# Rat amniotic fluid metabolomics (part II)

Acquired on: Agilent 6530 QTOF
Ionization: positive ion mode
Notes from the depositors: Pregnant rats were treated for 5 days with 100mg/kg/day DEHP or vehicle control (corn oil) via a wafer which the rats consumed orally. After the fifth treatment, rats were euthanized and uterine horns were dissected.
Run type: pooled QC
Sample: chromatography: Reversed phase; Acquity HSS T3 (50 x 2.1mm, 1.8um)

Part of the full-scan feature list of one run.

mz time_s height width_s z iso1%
167.013 29 1.2e5 4 1 7
125.987 30 1.5e6 4 1 4
110.009 30 1.0e6 4 1 16
84.960 30 5.0e5 4 1 1
151.036 30 4.9e5 4 1 18
214.918 30 2.1e5 4 1 4
239.967 30 2.0e5 3 1 19
198.940 30 1.5e5 3 1 15
223.989 30 1.4e5 3 - -
255.944 30 7.3e4 4 1 7
225.988 30 4.1e4 3 1 20
224.990 30 4.0e4 3 - -
344.876 30 3.9e4 3 - -
328.898 30 4.3e4 4 1 18
458.855 30 3.1e4 3 1 23
152.947 31 3.9e4 3 - -
288.922 32 6.3e4 3 - -
220.935 32 3.2e4 2 - -
90.977 32 1.2e5 3 - -
158.964 32 7.6e4 3 - -
242.926 32 5.7e4 2 - -
424.897 32 3.2e4 2 - -
226.952 33 2.4e5 3 - -
216.923 33 7.6e4 3 - -
296.067 35 6.6e4 2 - -
203.031 37 1.2e6 2 - -
383.097 37 1.2e5 2 1 14
163.095 37 3.5e4 3 - -
61.024 37 2.5e5 3 1 2
118.067 37 2.2e5 3 1 6
140.047 37 9.3e4 2 1 6
193.133 37 6.8e4 3 1 9
136.027 37 5.1e4 3 - -
260.990 37 4.4e4 2 - -
279.170 37 4.1e4 2 - -
156.022 37 3.9e4 2 - -
114.047 38 5.4e4 3 1 8
146.097 38 5.8e4 2 - -
129.046 38 3.4e4 2 - -
72.078 41 4.3e5 3 1 4
236.996 42 5.9e4 4 1 8
215.015 42 1.2e6 3 1 7
230.988 42 9.0e4 3 1 8
429.024 42 6.6e4 3 1 14
129.017 42 4.4e4 4 - -
407.041 42 3.4e4 3 - -
315.079 43 1.3e6 8 1 12
331.052 43 1.1e5 11 1 12
629.150 43 8.2e4 7 1 24
293.098 45 4.0e6 10 1 13
160.060 46 3.5e4 10 - -
623.135 46 3.3e4 5 1 24
235.092 46 6.6e4 10 1 11
189.087 49 5.0e4 12 1 9
130.050 51 1.2e5 4 1 6
118.086 52 8.3e5 5 1 6
72.081 52 6.0e5 5 1 5
204.123 55 2.7e5 4 1 11
130.085 56 6.6e4 6 1 12
150.058 58 5.0e5 5 1 6
133.032 58 7.3e4 5 1 7
104.053 58 4.3e4 5 1 5
169.036 59 4.7e5 5 1 7
361.063 60 3.1e4 4 1 14
230.990 60 4.8e4 6 1 10
193.096 60 3.8e4 4 1 11
215.016 61 7.9e5 5 1 6
308.021 61 5.8e4 3 2 23
129.017 61 5.8e4 5 - -
615.035 61 4.6e4 4 1 21
212.008 62 4.2e4 4 2 15
130.051 70 9.3e4 6 1 7
129.052 71 1.2e5 14 - -
182.081 78 1.1e6 6 1 10
165.054 78 1.6e5 6 1 10
136.075 78 7.6e4 6 1 9
132.102 89 3.4e6 12 1 7
86.097 89 1.5e6 13 1 5
231.084 90 3.3e4 12 1 12
177.102 97 1.0e5 4 1 12
218.139 97 4.8e4 5 1 12
131.075 99 1.1e5 6 - -
162.059 110 2.9e6 9 1 8
229.641 126 1.6e5 6 2 25
458.272 126 4.9e4 5 1 26
209.092 130 6.4e4 8 1 13
125.986 140 6.9e4 45 - -
166.052 149 3.5e6 7 1 10
120.048 149 7.2e5 7 1 8
188.033 149 4.1e4 7 1 12
122.057 157 1.5e5 4 1 6
152.071 183 4.7e4 7 1 10
174.053 183 6.8e4 7 1 9
237.159 196 4.0e4 6 2 26
157.083 205 6.7e4 6 1 8
435.696 206 3.4e4 5 2 47
181.072 207 6.1e4 6 1 9
231.170 212 3.6e4 8 1 13
595.281 213 4.1e4 5 1 30
189.070 214 5.1e5 7 1 10
